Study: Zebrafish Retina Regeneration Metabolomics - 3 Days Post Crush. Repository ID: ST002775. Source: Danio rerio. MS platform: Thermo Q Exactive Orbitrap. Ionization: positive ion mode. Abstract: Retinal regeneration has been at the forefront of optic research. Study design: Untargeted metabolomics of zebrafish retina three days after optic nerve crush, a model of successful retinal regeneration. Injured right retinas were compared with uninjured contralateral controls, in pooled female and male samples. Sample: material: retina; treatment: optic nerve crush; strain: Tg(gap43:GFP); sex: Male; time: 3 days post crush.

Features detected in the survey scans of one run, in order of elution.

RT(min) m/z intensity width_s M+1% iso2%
6.13 134.019 2.6e6 3 - -
6.13 397.165 1.9e6 8 17 -
6.13 212.103 1.8e6 4 - -
6.13 133.079 1.7e6 4 - -
6.13 109.076 1.5e6 13 - -
6.13 222.998 6.7e5 4 - -
6.13 201.016 5.9e5 8 - -
6.13 244.980 5.1e5 4 - -
6.13 136.112 5.0e5 19 - -
6.13 268.127 4.3e5 4 - -
6.13 165.069 3.2e5 6 - -
6.13 158.154 2.2e5 39 - -
6.13 182.129 2.0e5 4 - -
6.13 98.024 1.9e5 3 - -
6.13 213.123 1.6e5 4 - -
6.13 206.055 1.4e5 10 - -
6.15 143.081 2.6e6 5 - -
6.15 176.041 1.9e6 3 - -
6.15 152.022 5.7e5 8 - -
6.15 292.175 3.9e5 4 - -
6.15 237.134 3.0e5 6 - -
6.15 111.117 2.3e5 21 - -
6.15 177.055 2.2e5 20 - -
6.15 233.175 1.5e5 21 - -
6.17 438.179 1.4e6 3 - -
6.17 155.056 5.3e5 8 - -
6.17 172.031 4.9e5 8 - -
6.17 164.143 3.2e5 199 - -
6.17 342.131 2.6e5 14 - -
6.19 547.267 1.8e6 6 - -
6.19 147.114 5.9e5 5 - -
6.19 247.165 3.9e5 7 - -
6.19 789.536 3.7e5 9 - -
6.20 72.056 2.5e6 5 - -
6.20 87.079 2.3e6 5 - -
6.20 115.050 2.1e6 6 - -
6.20 87.056 8.8e5 6 - -
6.20 87.724 3.0e5 5 - -
6.20 87.725 2.9e5 5 - -
6.22 88.087 8.3e5 4 - -
6.22 217.129 6.8e5 5 - -
6.22 131.229 6.4e5 5 - -
6.22 656.354 5.4e5 4 - -
6.22 87.728 5.4e5 4 - -
6.22 91.866 2.8e5 6 - -
6.22 278.269 2.0e5 40 - -
6.24 809.406 2.0e6 5 19 -
6.24 678.336 1.9e6 6 - -
6.24 155.062 1.8e6 8 - -
6.24 307.110 1.6e6 4 - -
6.24 367.219 9.8e5 4 - -
6.24 286.125 6.8e5 7 - -
6.24 158.118 5.3e5 8 - -
6.26 79.022 1.6e6 7 - -
6.26 438.179 1.4e6 3 - -
6.26 113.108 9.0e5 38 - -
6.26 189.123 5.6e5 10 - -
6.26 137.051 5.2e5 8 - -
6.26 172.133 4.3e5 4 - -
6.26 184.133 3.0e5 6 - -
6.29 187.108 2.0e6 4 - -
6.29 373.120 1.4e6 4 - -
6.29 592.182 5.9e5 3 - -
6.29 189.134 5.2e5 9 - -
6.29 117.139 2.0e5 105 - -
6.29 157.074 1.9e5 6 - -
6.29 166.086 1.9e5 20 - -
6.29 93.044 1.9e5 5 - -
6.31 82.053 2.6e6 4 - -
6.31 111.075 1.5e6 5 - -
6.31 95.061 1.2e6 6 - -
6.31 184.073 1.1e6 10 - -
6.31 157.080 9.8e5 5 - -
6.31 138.066 8.0e5 5 - -
6.31 221.066 6.6e5 7 - -
6.31 153.090 6.4e5 6 - -
6.31 111.069 4.9e5 4 - -
6.31 83.061 4.8e5 4 - -
6.31 159.076 3.8e5 5 - -
6.31 468.133 3.8e5 4 - -
6.31 140.058 2.9e5 6 - -
6.31 214.090 2.2e5 24 - -
6.31 304.248 2.2e5 16 - -
6.31 181.074 2.2e5 6 - -
6.31 172.097 1.7e5 5 - -
6.31 112.087 1.7e5 5 - -
6.31 322.295 1.5e5 17 - -
6.31 74.024 1.3e5 5 - -
6.33 81.045 1.0e6 4 - -
6.33 680.175 8.9e5 6 27 -
6.33 153.089 7.2e5 6 - -
6.33 156.113 4.8e5 5 - -
6.33 314.084 2.9e5 3 - -
6.33 477.087 2.5e5 5 - -
6.33 144.048 2.0e5 10 - -
6.33 899.236 1.5e5 5 - -
6.34 461.113 2.4e6 6 18 -
6.34 198.094 2.3e6 7 - -
6.34 79.022 1.5e6 6 - -
6.34 198.058 1.1e6 5 - -
6.34 143.082 6.8e5 5 - -
6.34 228.116 4.2e5 9 - -
6.34 455.105 1.9e5 5 - -
6.34 151.111 1.4e5 8 - -
6.34 367.066 1.3e5 5 - -
6.36 215.139 2.8e6 6 14 -
6.36 102.055 1.0e6 4 - -
6.36 258.025 3.5e5 7 - -
6.36 203.139 2.7e5 5 - -
6.36 235.137 1.6e5 10 - -
6.38 214.101 2.4e6 6 9 -
6.38 198.098 1.2e6 40 - -
6.38 251.047 1.6e5 8 - -
6.40 164.029 9.0e5 4 - -
6.40 197.090 6.9e5 5 - -
6.40 205.118 5.8e5 7 - -
6.40 183.043 4.4e5 4 - -
6.40 288.075 2.9e5 4 - -
6.40 144.102 2.7e5 6 - -
6.40 150.103 2.3e5 4 - -
6.40 126.022 2.3e5 9 - -
6.40 90.092 2.3e5 85 - -
6.40 142.948 1.8e5 7 - -
6.40 377.145 1.7e5 8 - -
6.40 155.070 1.4e5 121 - -
6.40 87.092 1.3e5 13 - -
6.40 178.159 1.2e5 141 - -
6.41 406.132 9.9e5 4 - -
6.41 162.117 9.8e5 13 - -
6.41 269.111 6.7e5 4 - -
6.41 184.094 3.6e5 8 - -
6.41 208.089 3.5e5 5 - -
6.41 162.121 3.0e5 8 - -
6.41 218.085 2.4e5 8 - -
6.41 162.093 2.4e5 8 - -
6.41 276.922 2.3e5 6 - -
6.41 276.138 1.9e5 4 - -
6.41 162.128 1.8e5 7 - -
6.41 162.140 1.7e5 7 - -
6.41 270.164 1.6e5 7 - -
6.41 162.084 1.5e5 5 - -
6.41 300.084 1.4e5 9 - -
6.41 354.078 1.4e5 4 - -
6.41 242.113 1.4e5 6 - -
6.41 162.139 1.3e5 7 - -
6.43 269.039 2.7e6 5 - -
6.43 247.129 2.4e6 5 10 -
6.43 327.130 1.4e6 5 15 -
6.43 291.021 1.1e6 4 - -
6.43 144.982 8.9e5 10 - -
6.43 127.050 7.5e5 6 - -
6.43 297.111 6.9e5 4 - -
6.43 255.095 5.1e5 5 - -
6.43 216.080 4.8e5 6 - -
6.43 244.075 4.1e5 7 - -
6.43 124.938 3.6e5 7 - -
6.43 243.145 3.3e5 5 - -
6.43 214.064 2.5e5 5 - -
6.43 168.096 2.2e5 6 - -
6.43 186.107 2.0e5 6 - -
6.43 332.192 1.9e5 7 - -
6.43 98.985 1.9e5 7 - -
6.43 264.101 1.5e5 5 - -
6.43 121.966 1.5e5 8 - -
6.43 171.101 1.3e5 16 - -
6.43 131.107 1.2e5 19 - -
6.45 290.938 1.9e6 7 - -
6.45 163.109 1.9e6 9 10 -
6.45 179.048 1.2e6 5 - -
6.45 268.956 8.2e5 6 - -
6.45 361.198 7.6e5 6 - -
6.45 424.912 7.4e5 7 - -
6.45 178.946 4.7e5 8 - -
6.45 260.160 3.6e5 6 - -
6.45 103.039 3.3e5 7 - -
6.45 688.156 3.2e5 5 - -
6.45 228.098 3.1e5 6 - -
6.45 279.101 2.9e5 4 - -
6.45 134.982 2.7e5 4 - -
6.45 402.930 2.6e5 4 - -
6.45 201.030 2.1e5 4 - -
6.45 112.076 2.0e5 7 - -
6.45 374.106 2.0e5 7 - -
6.45 558.887 2.0e5 6 - -
6.45 103.956 1.9e5 9 - -
6.45 148.060 1.8e5 7 - -
6.45 170.091 1.7e5 10 - -
6.45 306.912 1.7e5 6 - -
6.45 344.058 1.6e5 5 - -
6.45 156.138 1.5e5 113 - -
6.45 130.063 1.5e5 4 - -
6.45 322.066 1.3e5 7 - -
6.45 181.139 1.3e5 7 - -
6.47 102.055 2.8e6 8 5 -
6.47 176.128 2.5e6 7 11 -
6.47 74.061 1.5e6 8 - -
6.47 104.071 1.4e6 8 - -
6.47 269.161 1.2e6 9 - -
6.47 311.123 9.9e5 4 - -
6.47 130.159 7.1e5 107 - -
6.47 86.061 3.4e5 14 - -
6.47 224.113 3.3e5 7 - -
6.47 275.160 3.0e5 6 - -
6.47 256.129 2.6e5 5 - -
6.47 164.092 2.4e5 4 - -
6.47 115.123 2.3e5 38 - -
6.47 172.938 2.1e5 8 - -
6.47 202.064 1.4e5 5 - -
6.47 70.066 1.2e5 7 - -
6.48 162.116 2.7e6 5 - -
6.48 381.079 2.2e6 3 - -
6.48 217.118 1.4e6 5 9 -
6.48 116.071 1.2e6 7 - -
6.48 113.000 9.7e5 10 - -
6.48 147.076 9.1e5 5 - -
6.48 183.074 7.3e5 4 - -
6.48 268.127 7.1e5 4 - -
6.48 146.980 4.7e5 12 - -
6.48 132.080 4.2e5 4 - -
6.48 206.102 2.7e5 5 - -
6.48 199.144 2.6e5 5 - -
6.48 174.112 2.4e5 24 - -
6.48 174.087 2.1e5 5 - -
6.48 303.166 1.5e5 4 - -
6.48 153.127 1.3e5 15 - -
6.48 262.165 1.2e5 7 - -
6.50 418.155 2.8e6 4 - -
6.50 499.080 1.9e6 4 15 -
6.50 325.113 1.7e6 5 - -
6.50 113.108 1.5e6 9 - -
6.50 79.022 1.5e6 15 - -
6.50 144.066 1.0e6 4 - -
6.50 388.181 8.9e5 4 - -
6.50 306.112 4.7e5 3 - -
6.50 190.107 4.6e5 5 - -
6.50 633.054 3.9e5 13 - -
6.50 163.060 2.9e5 10 - -
6.50 85.029 2.6e5 12 - -
6.50 127.039 2.4e5 8 - -
6.50 127.123 2.4e5 12 - -
6.52 145.050 4.2e5 9 - -
6.52 194.092 3.4e5 3 - -
6.54 124.087 1.3e6 4 - -
6.54 524.016 2.9e5 4 - -
6.54 94.053 2.1e5 7 - -
6.54 97.076 2.1e5 6 - -
6.54 145.170 1.5e5 46 - -
6.54 125.071 1.3e5 6 - -
6.55 95.061 2.8e6 4 - -
6.55 168.113 2.6e6 7 10 -
6.55 153.066 1.0e6 7 - -
6.55 256.067 9.3e5 4 - -
6.55 368.059 7.9e5 4 - -
6.55 170.092 7.7e5 6 - -
6.55 215.110 7.3e5 7 - -
6.55 81.045 7.2e5 5 - -
6.55 390.041 5.1e5 4 - -
6.55 423.198 4.7e5 4 - -
6.55 166.097 4.0e5 5 - -
6.55 167.105 3.8e5 5 - -
6.55 250.059 3.2e5 4 - -
6.55 154.073 3.2e5 5 - -
6.55 213.847 2.6e5 5 - -
6.55 210.380 2.2e5 5 - -
6.55 112.040 1.4e5 10 - -
6.57 261.144 2.8e6 7 11 -
6.57 109.076 2.0e6 6 - -
6.57 68.050 5.8e5 6 - -
6.57 175.071 4.4e5 4 - -
6.57 235.066 2.7e5 6 - -
6.57 87.728 1.3e5 7 - -
6.59 212.110 1.9e6 8 - -
6.59 212.094 1.4e6 7 - -
6.59 212.113 1.3e6 6 - -
6.59 173.092 3.6e5 8 - -
6.59 407.111 2.7e5 10 - -
6.59 330.129 2.0e5 8 - -
6.59 317.049 1.7e5 7 - -
6.59 304.161 1.6e5 5 - -
6.59 139.123 1.5e5 13 - -
6.61 360.150 3.0e6 5 - -
6.61 170.118 2.6e6 7 11 -
6.61 158.118 1.6e6 6 - -
6.61 175.071 1.2e6 4 - -
6.61 150.128 4.6e5 204 - -
6.61 315.051 3.3e5 8 - -
6.61 277.176 3.2e5 4 - -
6.61 157.097 3.1e5 5 - -
6.61 115.087 3.1e5 5 - -
6.62 707.221 3.0e6 4 28 -
6.62 499.080 2.2e6 5 - -
6.62 213.085 2.0e6 8 - -
6.62 381.079 1.9e6 5 - -
6.62 533.156 4.6e5 4 - -
6.62 232.129 4.1e5 4 - -
6.62 152.074 3.8e5 5 - -
6.62 485.064 3.5e5 4 - -
6.62 174.076 3.0e5 5 - -
6.62 333.192 2.3e5 4 - -
6.62 229.058 1.3e5 8 - -
6.62 347.065 1.2e5 7 - -
6.64 148.073 2.7e6 8 7 -
6.64 131.047 7.6e5 8 - -
6.64 171.076 5.8e5 8 - -
6.64 129.066 5.7e5 9 - -
6.64 458.257 4.7e5 5 - -
6.64 205.118 3.1e5 6 - -
6.64 190.119 2.7e5 5 - -
6.64 217.118 2.3e5 5 - -
6.64 136.062 2.2e5 8 - -
6.64 172.133 1.5e5 10 - -
6.66 310.176 1.8e6 8 20 -
6.66 91.050 1.0e6 8 - -
6.66 187.108 3.7e5 8 - -
6.66 286.151 3.2e5 4 - -
6.66 85.053 2.2e5 7 - -
6.66 293.145 1.9e5 7 - -
6.66 219.134 1.8e5 6 - -
6.66 228.098 1.8e5 29 - -
6.66 443.085 1.7e5 8 - -
6.66 142.086 1.3e5 9 - -
6.66 227.100 1.3e5 7 - -
6.68 106.050 2.3e6 8 4 15
6.68 213.123 1.5e6 7 16 -
6.68 337.109 1.1e6 7 9 -
6.68 325.015 8.9e5 8 - -
6.68 401.214 8.1e5 5 23 -
6.68 147.081 6.6e5 7 - -
6.68 413.178 5.9e5 4 - -
6.68 303.033 5.6e5 12 - -
6.68 437.007 5.0e5 6 - -
6.68 110.072 4.6e5 23 - -
6.68 359.091 4.0e5 8 - -
6.68 458.989 3.3e5 7 - -
6.68 207.014 3.2e5 8 - -
6.68 147.096 2.7e5 7 - -
6.68 471.084 2.3e5 5 - -
6.68 303.145 1.9e5 5 - -
6.68 130.066 1.8e5 6 - -
6.68 435.160 1.8e5 4 - -
6.68 125.096 1.5e5 16 - -
6.68 113.060 1.2e5 9 - -
6.68 449.102 1.2e5 9 - -
6.69 315.127 1.3e6 8 16 -
6.69 293.084 1.1e6 5 14 -
6.69 252.170 6.8e5 6 - -
6.69 141.066 5.1e5 31 - -
6.69 352.161 4.4e5 5 - -
6.69 331.092 4.1e5 8 29 -
6.69 465.067 2.1e5 8 - -
6.69 88.040 2.1e5 12 - -
6.69 493.066 2.0e5 8 - -
6.69 126.103 1.7e5 7 - -
6.69 170.065 1.6e5 7 - -
6.69 150.076 1.6e5 8 - -
6.69 303.202 1.6e5 4 - -
6.69 477.161 1.5e5 7 - -
6.69 410.897 1.2e5 10 - -
6.69 111.065 1.2e5 7 - -
6.71 263.160 2.2e6 4 12 9
6.71 400.132 1.2e6 4 - -
6.71 225.134 7.4e5 7 - -
6.71 170.055 5.4e5 8 - -
6.71 266.123 4.2e5 12 - -
6.71 314.171 3.9e5 10 - -
6.71 167.022 3.8e5 8 - -
6.71 422.991 1.9e5 7 - -
6.71 124.037 1.8e5 6 - -
6.71 289.017 1.6e5 5 - -
6.71 316.150 1.5e5 3 - -
6.71 353.074 1.5e5 8 - -
6.73 203.053 2.7e6 4 - -
6.73 322.187 1.2e6 6 18 -
6.73 294.181 9.5e5 6 17 -
6.73 220.069 6.4e5 7 - -
6.73 181.139 2.8e5 18 - -
6.73 336.153 1.9e5 4 - -
6.73 246.145 1.6e5 9 - -
6.73 293.076 1.5e5 6 - -
6.75 161.128 1.3e6 6 - -
6.75 156.964 6.4e5 8 - -
6.75 154.059 5.7e5 4 - -
6.75 347.203 4.7e5 6 - -
6.75 136.048 3.1e5 5 - -
6.75 310.999 2.8e5 8 - -
6.75 202.068 2.2e5 5 - -
6.75 294.145 1.7e5 4 - -
6.75 239.089 1.6e5 8 - -
6.75 129.053 1.5e5 6 - -
6.76 288.203 2.5e6 5 12 -
6.76 144.982 9.8e5 17 - -
6.76 226.155 7.9e5 7 11 -
6.76 319.140 7.1e5 10 19 -
6.76 121.966 1.7e5 15 - -
6.76 178.059 1.5e5 4 - -
6.76 203.175 1.4e5 10 - -
6.78 79.022 1.3e6 12 - -
6.78 136.022 1.1e6 19 - -
6.78 245.113 6.3e5 7 - -
6.78 367.056 3.9e5 5 - -
